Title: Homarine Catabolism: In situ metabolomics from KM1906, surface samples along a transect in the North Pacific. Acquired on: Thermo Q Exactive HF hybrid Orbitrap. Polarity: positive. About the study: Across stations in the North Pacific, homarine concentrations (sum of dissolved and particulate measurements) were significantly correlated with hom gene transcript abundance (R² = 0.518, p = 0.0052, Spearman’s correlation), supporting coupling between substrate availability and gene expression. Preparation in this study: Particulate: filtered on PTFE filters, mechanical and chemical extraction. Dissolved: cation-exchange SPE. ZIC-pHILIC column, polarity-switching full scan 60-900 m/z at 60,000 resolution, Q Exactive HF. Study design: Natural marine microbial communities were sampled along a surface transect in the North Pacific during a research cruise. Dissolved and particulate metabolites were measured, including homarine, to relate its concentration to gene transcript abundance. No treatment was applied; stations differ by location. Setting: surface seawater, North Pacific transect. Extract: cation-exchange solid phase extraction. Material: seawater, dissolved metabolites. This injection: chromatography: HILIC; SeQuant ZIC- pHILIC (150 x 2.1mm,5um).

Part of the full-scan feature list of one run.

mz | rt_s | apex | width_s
339.088 | 383 | 1.6e4 | 25
188.092 | 384 | 2.2e4 | 35
148.034 | 384 | 1.6e4 | 15
194.997 | 384 | 1.6e4 | 24
199.127 | 385 | 2.1e4 | 6
166.086 | 385 | 1.7e4 | 32
189.148 | 386 | 1.7e4 | 39
127.058 | 386 | 1.6e4 | 15
97.065 | 387 | 2.2e4 | 73
131.162 | 387 | 1.6e4 | 25
123.055 | 388 | 4.9e4 | 14
230.175 | 388 | 2.0e4 | 42
202.144 | 388 | 1.9e4 | 24
105.070 | 388 | 1.7e4 | 26
96.056 | 389 | 4.6e4 | 20
120.056 | 389 | 4.1e4 | 8
107.061 | 389 | 4.1e4 | 8
84.056 | 389 | 2.9e4 | 23
113.046 | 389 | 2.7e4 | 7
110.060 | 389 | 2.1e4 | 85
97.051 | 389 | 1.9e4 | 26
73.040 | 389 | 1.9e4 | 38
98.060 | 389 | 1.9e4 | 44
114.066 | 389 | 1.7e4 | 11
179.064 | 389 | 1.7e4 | 44
146.051 | 390 | 8.0e4 | 31
179.045 | 390 | 3.6e4 | 29
316.284 | 390 | 2.0e4 | 65
142.086 | 390 | 1.8e4 | 30
137.071 | 390 | 1.6e4 | 7
215.045 | 391 | 2.7e4 | 39
142.004 | 391 | 2.2e4 | 58
106.065 | 391 | 2.1e4 | 10
120.081 | 391 | 2.0e4 | 9
186.112 | 391 | 1.7e4 | 9
205.061 | 391 | 1.7e4 | 33
136.062 | 391 | 1.6e4 | 8
97.017 | 391 | 1.6e4 | 8
227.274 | 392 | 1.9e4 | 16
220.170 | 392 | 1.6e4 | 7
82.066 | 393 | 2.2e4 | 24
208.170 | 393 | 1.7e4 | 13
89.060 | 393 | 1.7e4 | 27
145.047 | 394 | 1.9e4 | 27
104.037 | 394 | 1.6e4 | 11
278.211 | 394 | 1.6e4 | 42
154.050 | 396 | 9.8e4 | 59
98.090 | 396 | 2.5e4 | 6
181.061 | 396 | 2.4e4 | 55
117.066 | 396 | 1.7e4 | 37
269.057 | 397 | 5.7e4 | 24
356.279 | 397 | 2.4e4 | 75
183.169 | 397 | 2.2e4 | 24
302.305 | 397 | 1.8e4 | 53
99.056 | 398 | 1.1e5 | 33
190.964 | 398 | 5.6e4 | 24
285.973 | 398 | 3.1e4 | 25
104.107 | 398 | 2.0e4 | 65
137.046 | 399 | 6.6e4 | 30
73.085 | 399 | 3.3e4 | 80
171.101 | 399 | 2.0e4 | 7
228.123 | 399 | 1.8e4 | 12
330.958 | 399 | 1.6e4 | 23
468.972 | 400 | 3.9e4 | 16
144.102 | 400 | 3.5e4 | 27
332.185 | 400 | 2.7e4 | 82
446.990 | 400 | 1.8e4 | 22
140.053 | 401 | 5.4e4 | 26
330.264 | 401 | 2.2e4 | 48
139.112 | 401 | 2.0e4 | 30
268.154 | 401 | 1.8e4 | 52
128.143 | 401 | 1.6e4 | 36
114.055 | 402 | 3.5e4 | 32
457.069 | 402 | 3.5e4 | 27
183.149 | 402 | 2.4e4 | 73
492.048 | 402 | 1.7e4 | 12
133.097 | 402 | 1.7e4 | 27
216.095 | 402 | 4.2e4 | 33
342.202 | 402 | 2.1e4 | 37
198.055 | 402 | 2.0e4 | 47
234.133 | 402 | 2.0e4 | 10
63.064 | 402 | 1.8e4 | 21
188.966 | 403 | 5.9e4 | 22
140.047 | 403 | 2.7e4 | 19
132.066 | 403 | 2.4e4 | 35
334.310 | 403 | 1.6e4 | 5
185.117 | 403 | 1.6e4 | 25
71.069 | 404 | 2.6e4 | 74
121.040 | 405 | 3.5e4 | 23
140.143 | 405 | 2.5e4 | 53
132.121 | 405 | 2.1e4 | 52
179.064 | 405 | 1.8e4 | 26
601.898 | 405 | 1.7e4 | 7
162.984 | 405 | 1.6e4 | 9
475.297 | 405 | 1.6e4 | 16
125.082 | 406 | 2.6e4 | 67
153.127 | 406 | 1.6e4 | 14
204.065 | 407 | 3.5e4 | 33
242.045 | 407 | 3.2e4 | 38
208.118 | 409 | 1.7e4 | 16
172.097 | 410 | 3.3e4 | 50
261.955 | 410 | 1.8e4 | 15
212.165 | 410 | 1.7e4 | 23
160.133 | 410 | 1.6e4 | 12
144.077 | 410 | 1.6e4 | 13
118.052 | 411 | 5.8e4 | 5
223.084 | 412 | 2.7e4 | 34
199.054 | 412 | 2.1e4 | 64
227.271 | 412 | 2.0e4 | 27
213.113 | 412 | 1.8e4 | 8
82.066 | 412 | 1.7e4 | 13
216.123 | 412 | 1.7e4 | 38
162.112 | 413 | 4.8e4 | 26
231.134 | 413 | 2.1e4 | 11
493.327 | 413 | 1.8e4 | 12
154.086 | 414 | 2.7e4 | 33
153.066 | 414 | 2.3e4 | 31
136.112 | 415 | 1.6e4 | 19
98.060 | 415 | 2.4e4 | 12
117.111 | 415 | 2.0e4 | 43
204.044 | 415 | 1.9e4 | 12
273.253 | 415 | 1.8e4 | 8
338.056 | 415 | 1.6e4 | 8
158.081 | 416 | 2.5e4 | 65
130.065 | 416 | 2.2e4 | 32
113.079 | 416 | 1.6e4 | 26
180.065 | 417 | 2.9e4 | 30
234.134 | 417 | 1.9e4 | 16
118.052 | 418 | 9.1e4 | 8
256.059 | 418 | 1.8e4 | 12
160.023 | 418 | 1.8e4 | 44
72.045 | 418 | 1.6e4 | 8
112.087 | 419 | 3.1e4 | 64
469.938 | 419 | 2.3e4 | 79
144.927 | 419 | 2.2e4 | 30
340.348 | 419 | 2.2e4 | 64
63.064 | 419 | 2.1e4 | 24
132.121 | 420 | 1.7e4 | 14
99.038 | 421 | 2.1e4 | 20
214.984 | 421 | 1.9e4 | 39
131.162 | 421 | 1.7e4 | 11
127.073 | 422 | 1.1e5 | 60
225.134 | 422 | 2.6e4 | 15
258.040 | 422 | 2.6e4 | 24
227.200 | 422 | 2.1e4 | 67
230.064 | 422 | 1.6e4 | 6
304.248 | 423 | 3.0e4 | 11
200.968 | 423 | 2.2e4 | 63
141.983 | 423 | 2.1e4 | 22
416.847 | 423 | 1.8e4 | 15
112.051 | 424 | 9.4e4 | 29
178.050 | 424 | 7.9e4 | 25
124.100 | 424 | 5.3e4 | 4
141.091 | 424 | 2.2e4 | 59
153.091 | 424 | 2.2e4 | 42
239.128 | 424 | 2.0e4 | 18
162.984 | 424 | 1.7e4 | 12
150.128 | 424 | 1.6e4 | 5
196.080 | 424 | 1.6e4 | 17
126.074 | 425 | 2.0e4 | 68
166.050 | 426 | 5.0e4 | 40
167.107 | 426 | 3.9e4 | 21
401.887 | 426 | 3.0e4 | 19
190.069 | 426 | 2.8e4 | 14
113.060 | 426 | 2.4e4 | 41
71.050 | 426 | 1.8e4 | 7
438.379 | 426 | 1.6e4 | 25
99.092 | 427 | 2.8e4 | 14
318.027 | 427 | 2.5e4 | 18
68.050 | 427 | 2.0e4 | 5
80.948 | 427 | 1.9e4 | 19
103.051 | 427 | 1.8e4 | 15
172.152 | 427 | 3.3e4 | 85
208.181 | 427 | 3.0e4 | 29
123.041 | 427 | 2.6e4 | 15
126.091 | 427 | 2.2e4 | 45
127.075 | 427 | 2.1e4 | 22
230.175 | 427 | 2.0e4 | 8
399.347 | 427 | 1.9e4 | 5
186.185 | 428 | 2.2e4 | 13
164.971 | 428 | 2.1e4 | 23
177.066 | 428 | 2.1e4 | 28
100.040 | 428 | 1.9e4 | 64
186.149 | 428 | 1.8e4 | 15
330.264 | 428 | 1.8e4 | 14
112.040 | 429 | 6.2e4 | 28
96.056 | 429 | 5.5e4 | 17
110.072 | 429 | 4.8e4 | 6
123.055 | 429 | 4.3e4 | 5
399.891 | 429 | 3.4e4 | 9
552.871 | 429 | 2.6e4 | 17
113.071 | 429 | 2.5e4 | 87
97.040 | 430 | 7.8e4 | 17
85.051 | 430 | 5.9e4 | 13
111.056 | 430 | 5.5e4 | 20
226.053 | 430 | 4.3e4 | 11
195.088 | 430 | 4.0e4 | 18
126.066 | 430 | 3.7e4 | 12
206.140 | 430 | 3.4e4 | 69
99.025 | 430 | 3.2e4 | 17
300.885 | 430 | 2.9e4 | 21
156.991 | 430 | 2.4e4 | 78
168.065 | 430 | 2.2e4 | 30
251.985 | 430 | 1.9e4 | 74
294.076 | 431 | 6.1e4 | 30
250.051 | 431 | 4.2e4 | 21
218.936 | 431 | 4.0e4 | 34
382.130 | 431 | 4.0e4 | 9
353.936 | 431 | 3.7e4 | 8
187.126 | 431 | 3.3e4 | 8
181.122 | 431 | 2.9e4 | 13
105.070 | 431 | 2.5e4 | 6
123.117 | 431 | 2.3e4 | 86
104.107 | 431 | 2.2e4 | 11
85.077 | 432 | 8.2e4 | 64
148.097 | 432 | 5.9e4 | 19
356.880 | 432 | 4.4e4 | 22
101.071 | 432 | 4.0e4 | 91
122.097 | 432 | 3.9e4 | 19
219.048 | 432 | 3.7e4 | 16
265.177 | 432 | 3.5e4 | 11
104.968 | 432 | 2.9e4 | 6
111.081 | 432 | 2.4e4 | 14
223.096 | 433 | 6.0e4 | 41
478.865 | 433 | 4.4e4 | 15
136.051 | 433 | 4.4e4 | 19
181.645 | 433 | 3.9e4 | 12
97.017 | 434 | 3.5e4 | 14
148.034 | 434 | 2.3e4 | 22
125.090 | 435 | 7.4e4 | 11
399.109 | 435 | 5.6e4 | 11
235.080 | 435 | 5.1e4 | 24
147.080 | 435 | 4.9e4 | 7
98.091 | 435 | 4.6e4 | 26
150.027 | 435 | 3.3e4 | 12
84.056 | 435 | 3.0e4 | 12
212.074 | 436 | 8.6e4 | 34
125.107 | 436 | 7.8e4 | 64
118.420 | 436 | 5.7e4 | 6
139.988 | 436 | 5.2e4 | 439
82.053 | 436 | 4.1e4 | 20
73.065 | 436 | 2.6e4 | 15
236.073 | 437 | 6.2e4 | 55
165.988 | 438 | 8.8e4 | 20
229.072 | 438 | 5.4e4 | 21
216.095 | 438 | 4.3e4 | 17
150.964 | 438 | 3.3e4 | 14
191.045 | 438 | 8.1e4 | 20
227.275 | 438 | 6.5e4 | 14
233.112 | 438 | 6.2e4 | 18
93.045 | 438 | 4.0e4 | 20
141.066 | 438 | 3.7e4 | 6
242.045 | 438 | 3.6e4 | 12
103.087 | 439 | 6.7e4 | 22
354.099 | 439 | 4.8e4 | 17
127.050 | 439 | 4.2e4 | 17
123.950 | 439 | 3.6e4 | 8
259.996 | 440 | 1.1e5 | 21
118.154 | 440 | 8.9e4 | 22
199.127 | 440 | 6.9e4 | 12
136.994 | 440 | 6.2e4 | 16
239.064 | 440 | 4.6e4 | 14
90.916 | 440 | 4.0e4 | 18
136.022 | 441 | 8.3e4 | 37
313.996 | 441 | 5.4e4 | 68
180.381 | 441 | 5.3e4 | 16
181.645 | 441 | 5.1e4 | 6
88.051 | 441 | 4.2e4 | 21
178.986 | 442 | 6.8e4 | 6
118.123 | 442 | 5.3e4 | 22
86.097 | 442 | 4.6e4 | 45
100.937 | 443 | 7.7e4 | 24
115.948 | 443 | 5.8e4 | 14
430.057 | 443 | 5.7e4 | 16
69.045 | 443 | 3.5e4 | 4
392.287 | 444 | 5.4e4 | 7
208.127 | 444 | 5.2e4 | 101
175.071 | 444 | 3.7e4 | 8
151.050 | 445 | 8.2e4 | 25
227.271 | 445 | 7.7e4 | 17
87.056 | 445 | 5.6e4 | 17
197.067 | 445 | 5.3e4 | 23
199.180 | 446 | 6.8e4 | 26
182.153 | 446 | 4.8e4 | 6
207.017 | 448 | 7.3e4 | 17
191.111 | 448 | 7.3e4 | 147
354.051 | 448 | 7.0e4 | 127
414.950 | 448 | 5.9e4 | 7
82.053 | 448 | 4.6e4 | 17
67.042 | 448 | 4.0e4 | 22
242.045 | 449 | 6.4e4 | 9
312.040 | 449 | 6.3e4 | 55
105.045 | 449 | 5.0e4 | 11
96.056 | 449 | 3.9e4 | 18
172.097 | 449 | 3.2e4 | 6
126.104 | 450 | 7.1e4 | 16
117.991 | 450 | 4.8e4 | 18
273.126 | 452 | 7.3e4 | 39
118.182 | 452 | 6.5e4 | 17
130.086 | 452 | 5.5e4 | 14
178.986 | 452 | 4.6e4 | 63
139.988 | 452 | 4.6e4 | 74
189.113 | 452 | 4.4e4 | 15
358.201 | 452 | 4.3e4 | 22
89.080 | 452 | 3.9e4 | 87
315.300 | 452 | 3.9e4 | 20
141.066 | 453 | 1.1e5 | 28
199.084 | 453 | 9.7e4 | 24
313.143 | 453 | 9.6e4 | 266
227.275 | 453 | 7.1e4 | 10
250.051 | 453 | 6.7e4 | 18
118.018 | 453 | 3.8e4 | 9
106.053 | 453 | 3.3e4 | 15
171.138 | 453 | 3.2e4 | 22
208.127 | 454 | 4.5e4 | 35
212.212 | 454 | 4.2e4 | 12
102.055 | 454 | 2.6e4 | 7
369.135 | 455 | 4.1e4 | 8
182.153 | 455 | 3.8e4 | 5
158.117 | 455 | 3.7e4 | 66
354.098 | 456 | 4.9e4 | 13
335.978 | 456 | 3.8e4 | 31
99.092 | 457 | 3.4e4 | 8
179.045 | 457 | 2.8e4 | 13
324.217 | 458 | 2.6e4 | 11
227.271 | 458 | 2.4e4 | 10
352.909 | 458 | 2.2e4 | 23
111.044 | 459 | 8.1e4 | 23
329.280 | 459 | 5.5e4 | 62
399.109 | 459 | 4.2e4 | 16
420.332 | 459 | 3.8e4 | 5
128.107 | 459 | 3.2e4 | 8
174.112 | 459 | 2.8e4 | 14
148.039 | 459 | 2.7e4 | 8
204.123 | 459 | 2.8e4 | 11
109.040 | 460 | 5.3e4 | 22
103.087 | 460 | 4.5e4 | 89
208.934 | 460 | 3.6e4 | 170
340.348 | 460 | 2.6e4 | 4
113.060 | 460 | 2.0e4 | 4
208.181 | 460 | 1.9e4 | 31
123.055 | 461 | 4.2e4 | 19
122.097 | 461 | 3.1e4 | 96
172.097 | 461 | 2.9e4 | 66
115.076 | 461 | 2.6e4 | 9
80.948 | 461 | 2.1e4 | 20
100.051 | 462 | 4.6e4 | 20
186.196 | 462 | 3.3e4 | 19
141.034 | 462 | 3.2e4 | 8
242.222 | 462 | 3.1e4 | 7
178.086 | 462 | 3.0e4 | 16
111.081 | 462 | 2.7e4 | 40
338.870 | 462 | 2.6e4 | 19
286.117 | 462 | 2.5e4 | 15
101.079 | 462 | 2.0e4 | 10
165.138 | 462 | 1.9e4 | 14
153.066 | 462 | 1.8e4 | 7
137.130 | 462 | 1.7e4 | 6
141.038 | 463 | 8.6e4 | 20
289.248 | 463 | 2.2e4 | 29
154.086 | 463 | 2.0e4 | 39
216.159 | 463 | 1.9e4 | 7
180.102 | 463 | 1.7e4 | 17
188.128 | 463 | 1.6e4 | 20
142.041 | 464 | 2.5e4 | 13
314.147 | 465 | 2.4e4 | 15
141.983 | 465 | 1.9e4 | 6
194.997 | 465 | 1.7e4 | 19
174.993 | 465 | 1.6e4 | 20
211.084 | 466 | 1.7e4 | 7
680.480 | 466 | 1.6e4 | 22
209.013 | 466 | 1.6e4 | 28
141.034 | 467 | 3.8e4 | 15
340.268 | 467 | 3.6e4 | 70
445.165 | 467 | 2.2e4 | 33
175.058 | 467 | 2.0e4 | 10
319.055 | 467 | 1.9e4 | 11
158.137 | 467 | 1.9e4 | 31
158.096 | 467 | 1.6e4 | 14
170.154 | 467 | 1.6e4 | 7
284.294 | 467 | 1.6e4 | 18
115.046 | 468 | 3.9e4 | 22
114.055 | 468 | 2.1e4 | 12
209.123 | 468 | 1.9e4 | 6
138.136 | 469 | 6.1e4 | 22
97.017 | 469 | 4.5e4 | 46
170.117 | 469 | 2.1e4 | 22
126.091 | 469 | 2.0e4 | 19
113.060 | 469 | 2.0e4 | 63
162.110 | 470 | 2.8e4 | 15
217.061 | 470 | 2.6e4 | 22
230.098 | 470 | 2.6e4 | 14
202.180 | 470 | 2.2e4 | 117
73.065 | 470 | 2.2e4 | 79
86.035 | 470 | 2.1e4 | 16
168.946 | 470 | 2.0e4 | 20
71.050 | 470 | 1.9e4 | 75
149.117 | 470 | 1.9e4 | 23
93.138 | 471 | 5.2e4 | 25
133.105 | 471 | 2.3e4 | 21
